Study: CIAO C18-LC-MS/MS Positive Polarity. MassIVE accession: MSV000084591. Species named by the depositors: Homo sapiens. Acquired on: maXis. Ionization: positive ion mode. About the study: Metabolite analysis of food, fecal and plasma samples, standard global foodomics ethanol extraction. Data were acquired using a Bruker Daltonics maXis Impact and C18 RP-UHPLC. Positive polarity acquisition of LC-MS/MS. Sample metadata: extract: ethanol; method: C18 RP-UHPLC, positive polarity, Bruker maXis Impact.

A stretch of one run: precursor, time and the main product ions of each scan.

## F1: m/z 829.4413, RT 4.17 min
829.440 (100); 644.016 (1)
431.181 (1); 419.185 (1)
267.118 (1); 211.081 (1)
209.081 (1); 191.066 (1)
89.058 (1)

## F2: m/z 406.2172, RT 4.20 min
406.217 (100); 404.204 (6)
403.708 (15); 278.098 (6)
233.074 (8); 187.034 (8)
177.112 (13); 174.071 (8)
165.053 (12); 155.073 (12)
133.085 (13); 131.069 (11)
111.043 (6); 95.048 (9)
89.058 (21)

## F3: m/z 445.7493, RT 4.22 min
437.228 (36); 435.223 (50)
423.212 (32); 393.211 (35)
391.192 (29); 375.194 (54)
349.184 (54); 347.164 (43)
331.170 (41); 305.159 (39)
277.094 (34); 233.068 (50)
211.090 (28); 209.076 (51)
195.098 (36); 177.113 (35)
139.004 (30); 133.085 (68)
123.041 (50); 111.041 (39)
99.045 (47); 89.059 (100)

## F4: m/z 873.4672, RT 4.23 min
873.467 (100); 819.400 (1)
622.017 (1); 577.270 (1)
493.224 (1); 477.227 (1)
255.120 (1)

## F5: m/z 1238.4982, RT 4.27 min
1238.505 (11); 1074.420 (24)
1073.417 (39); 927.348 (17)
926.348 (39); 910.327 (12)
909.323 (20); 870.328 (20)
869.326 (39); 852.304 (21)
742.290 (14); 741.285 (38)
740.285 (100); 723.262 (18)
722.277 (11); 612.240 (16)
611.243 (34); 594.216 (12)
497.199 (40); 430.158 (10)
382.171 (22); 373.134 (12)

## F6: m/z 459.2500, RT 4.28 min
457.236 (25); 437.229 (37)
435.220 (63); 419.227 (49)
394.214 (24); 393.210 (76)
391.195 (63); 349.185 (49)
347.170 (71); 331.172 (38)
329.157 (29); 305.157 (28)
287.154 (22); 209.075 (30)
199.095 (29); 177.111 (93)
137.057 (24); 133.084 (93)
123.041 (37); 111.043 (24)
99.044 (73); 89.058 (100)

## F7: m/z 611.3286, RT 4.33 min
611.324 (100); 609.822 (1)
609.319 (6); 608.818 (10)
608.315 (17); 586.800 (1)
586.300 (2); 525.292 (1)
482.264 (1); 481.260 (1)
437.239 (2); 393.211 (2)
349.182 (2); 331.175 (1)
305.156 (2); 261.132 (1)
243.119 (1); 217.104 (1)
177.112 (2); 137.058 (1)
133.085 (5); 89.060 (6)

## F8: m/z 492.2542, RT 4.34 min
492.253 (100); 490.236 (4)
489.748 (4); 437.236 (3)
333.064 (5); 267.120 (4)
255.119 (3); 251.124 (6)
211.093 (5); 209.078 (7)
197.074 (4); 195.102 (3)
189.043 (4); 181.081 (5)
165.086 (3); 155.071 (3)
137.056 (6); 133.084 (5)
129.053 (3); 123.040 (6)
99.045 (4); 89.061 (7)

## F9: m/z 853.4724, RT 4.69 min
853.470 (100); 851.960 (2)
851.463 (5); 850.963 (11)
850.457 (9); 613.339 (2)
569.318 (4); 525.290 (3)
477.222 (2); 437.235 (4)
393.216 (3); 349.183 (2)
283.179 (2); 221.138 (2)
177.112 (9); 175.094 (2)
155.069 (3); 137.058 (4)
134.087 (2); 133.085 (28)
131.068 (4); 89.059 (11)

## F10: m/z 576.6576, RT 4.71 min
574.974 (47); 574.634 (51)
569.312 (40); 525.286 (72)
481.264 (95); 437.236 (56)
393.208 (30); 349.183 (25)
329.155 (20); 307.152 (16)
305.156 (32); 283.114 (22)
221.139 (17); 209.078 (25)
197.078 (27); 181.081 (23)
177.110 (39); 137.058 (37)
133.085 (98); 123.041 (21)
113.059 (16); 89.060 (100)

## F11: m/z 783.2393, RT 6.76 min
783.239 (100); 391.034 (1)
255.117 (1); 195.100 (1)
185.076 (1); 184.073 (12)
177.090 (1); 137.058 (1)
123.042 (1)

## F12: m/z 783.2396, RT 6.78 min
783.239 (100); 405.267 (1)
365.193 (1); 329.155 (1)
295.151 (1); 293.136 (1)
267.117 (1); 253.102 (1)
251.124 (1); 237.109 (2)
209.076 (2); 197.075 (1)
195.099 (1); 185.075 (1)
184.073 (37); 181.085 (1)
179.104 (1); 157.086 (2)
153.019 (1); 137.057 (2)
125.000 (1); 123.040 (3)

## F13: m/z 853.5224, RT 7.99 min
853.514 (100); 851.513 (5)
851.004 (5); 850.507 (4)
455.228 (4); 425.220 (3)
357.152 (4); 310.281 (12)
309.278 (46); 269.136 (5)
237.108 (3); 209.077 (8)
197.079 (4); 195.098 (5)
184.072 (10); 181.082 (8)
177.111 (5); 137.057 (5)
133.085 (10); 123.080 (6)
123.041 (7); 89.060 (10)

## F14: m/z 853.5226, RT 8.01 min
853.516 (100); 851.516 (3)
851.004 (5); 850.503 (4)
443.231 (3); 437.220 (2)
403.191 (4); 381.189 (2)
310.281 (14); 309.278 (47)
255.122 (4); 211.091 (2)
197.079 (3); 195.097 (3)
184.073 (13); 177.112 (3)
137.057 (6); 133.085 (16)
123.079 (3); 123.040 (4)
99.046 (2); 89.058 (5)

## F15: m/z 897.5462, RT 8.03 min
897.539 (100); 896.037 (3)
895.535 (4); 895.029 (4)
894.526 (5); 481.261 (2)
461.236 (2); 419.226 (2)
310.281 (13); 309.278 (43)
253.104 (3); 221.138 (3)
197.078 (3); 193.083 (2)
177.112 (5); 153.053 (2)
137.059 (3); 133.085 (10)
131.071 (3); 123.080 (5)
123.041 (2); 89.059 (4)

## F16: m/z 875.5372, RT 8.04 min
875.526 (100); 873.508 (3)
873.007 (2); 872.515 (4)
569.312 (2); 455.226 (3)
403.194 (2); 310.281 (11)
309.278 (55); 255.119 (3)
237.109 (3); 209.079 (2)
197.078 (3); 195.098 (2)
184.074 (6); 181.083 (3)
177.112 (6); 137.058 (3)
133.085 (16); 123.041 (4)
97.064 (2); 89.060 (8)

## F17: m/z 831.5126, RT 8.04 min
831.501 (100); 829.498 (3)
828.997 (6); 828.500 (5)
525.288 (2); 310.281 (15)
309.279 (49); 269.139 (3)
255.118 (3); 235.130 (2)
223.094 (3); 211.091 (3)
209.077 (3); 197.079 (4)
195.097 (2); 184.073 (17)
181.082 (3); 177.110 (7)
137.059 (4); 133.085 (12)
123.040 (6); 89.059 (6)

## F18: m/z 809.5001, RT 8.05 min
806.568 (3); 310.282 (3)
309.278 (14); 185.076 (5)
184.073 (100); 133.085 (3)

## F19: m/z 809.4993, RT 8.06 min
806.570 (2); 310.282 (4)
309.279 (15); 185.076 (5)
184.072 (100); 133.085 (4)

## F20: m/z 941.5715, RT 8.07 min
941.568 (100); 939.548 (4)
939.065 (4); 938.556 (5)
898.037 (3); 876.538 (3)
471.220 (3); 310.280 (12)
309.278 (59); 237.110 (3)
221.136 (3); 197.078 (3)
195.096 (4); 184.072 (4)
181.082 (4); 177.111 (7)
137.057 (3); 134.088 (3)
133.087 (7); 123.080 (5)
123.042 (5); 89.059 (4)

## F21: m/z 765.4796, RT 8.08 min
763.450 (6); 762.955 (6)
762.455 (14); 381.183 (5)
310.282 (21); 309.279 (100)
255.121 (9); 211.094 (6)
209.078 (6); 197.077 (5)
195.100 (5); 185.078 (5)
184.073 (67); 181.082 (5)
177.112 (9); 137.057 (10)
133.085 (21); 123.078 (6)
123.041 (10); 97.064 (7)
89.060 (17); 87.044 (5)

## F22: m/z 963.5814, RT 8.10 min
963.581 (100); 961.599 (9)
961.553 (8); 961.084 (9)
960.568 (9); 920.057 (6)
539.278 (8); 473.237 (9)
459.217 (10); 310.282 (13)
309.280 (67); 255.121 (8)
211.092 (9); 197.077 (15)
181.080 (8); 177.110 (8)
139.073 (9); 137.055 (12)
133.085 (24); 123.081 (7)
123.041 (7); 99.045 (8)

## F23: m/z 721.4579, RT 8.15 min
718.926 (12); 381.191 (7)
345.151 (6); 329.154 (6)
310.282 (19); 309.278 (100)
271.116 (7); 267.117 (6)
255.119 (8); 253.104 (6)
237.108 (6); 209.079 (11)
197.078 (10); 195.101 (6)
184.073 (21); 181.082 (11)
137.057 (12); 133.085 (11)
123.041 (17); 113.058 (6)
109.061 (6); 89.059 (8)

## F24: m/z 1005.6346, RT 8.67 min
1005.636 (100); 1003.557 (1)
531.263 (1); 529.269 (2)
501.231 (1); 489.232 (2)
473.234 (1); 351.178 (1)
310.280 (1); 309.284 (2)
283.117 (1); 267.120 (1)
255.124 (1); 253.142 (2)
235.129 (1); 221.118 (2)
209.077 (2); 195.097 (2)
193.081 (2); 184.074 (2)
139.073 (2); 123.081 (3)

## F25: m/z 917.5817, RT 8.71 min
917.582 (100); 915.491 (1)
499.254 (1); 477.227 (1)
441.207 (1); 415.193 (1)
309.282 (1); 269.133 (1)
255.118 (2); 237.109 (2)
235.131 (1); 209.079 (2)
197.077 (2); 195.098 (2)
184.073 (1); 181.082 (3)
179.068 (1); 177.087 (1)
155.069 (2); 137.056 (2)
123.040 (3); 113.059 (1)

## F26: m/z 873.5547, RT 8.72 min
873.556 (100); 459.218 (2)
455.226 (2); 443.226 (2)
441.214 (2); 381.185 (2)
311.146 (2); 283.113 (2)
267.122 (2); 253.106 (2)
237.109 (2); 211.091 (2)
209.079 (2); 197.076 (2)
195.100 (2); 184.072 (7)
181.083 (4); 151.072 (2)
137.056 (2); 123.081 (2)
123.041 (4); 111.080 (2)

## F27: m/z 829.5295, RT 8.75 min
829.529 (100); 645.482 (4)
415.191 (3); 399.200 (2)
341.161 (3); 327.142 (3)
283.115 (3); 267.119 (3)
255.120 (5); 237.107 (3)
223.091 (3); 221.114 (3)
211.091 (3); 209.076 (4)
197.076 (5); 195.097 (3)
185.075 (4); 184.073 (61)
181.082 (4); 146.980 (3)
137.055 (5); 123.041 (7)

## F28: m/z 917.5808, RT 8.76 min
917.579 (100); 365.192 (7)
310.279 (13); 309.278 (48)
285.132 (7); 271.122 (7)
255.120 (8); 237.109 (11)
223.093 (10); 211.092 (7)
209.076 (8); 197.077 (15)
195.099 (11); 193.083 (7)
184.074 (7); 179.067 (6)
137.097 (7); 137.056 (9)
133.085 (10); 123.081 (8)
123.041 (14); 99.042 (8)

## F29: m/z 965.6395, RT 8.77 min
965.640 (100); 963.613 (20)
963.479 (7); 962.617 (39)
961.614 (34); 529.261 (6)
501.274 (6); 489.238 (6)
381.183 (6); 295.153 (6)
269.137 (8); 255.120 (12)
237.106 (6); 211.094 (8)
209.078 (10); 197.076 (12)
195.097 (6); 179.106 (6)
123.079 (8); 123.041 (17)
101.058 (7); 99.046 (6)

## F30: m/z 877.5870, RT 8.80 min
877.588 (100); 875.556 (4)
875.453 (2); 874.559 (10)
873.564 (2); 501.267 (2)
501.235 (2); 459.220 (2)
443.223 (2); 385.185 (3)
281.135 (2); 269.134 (3)
267.120 (2); 255.119 (3)
253.137 (3); 237.112 (2)
197.079 (2); 184.073 (9)
181.083 (3); 177.087 (2)
137.056 (5); 123.041 (6)
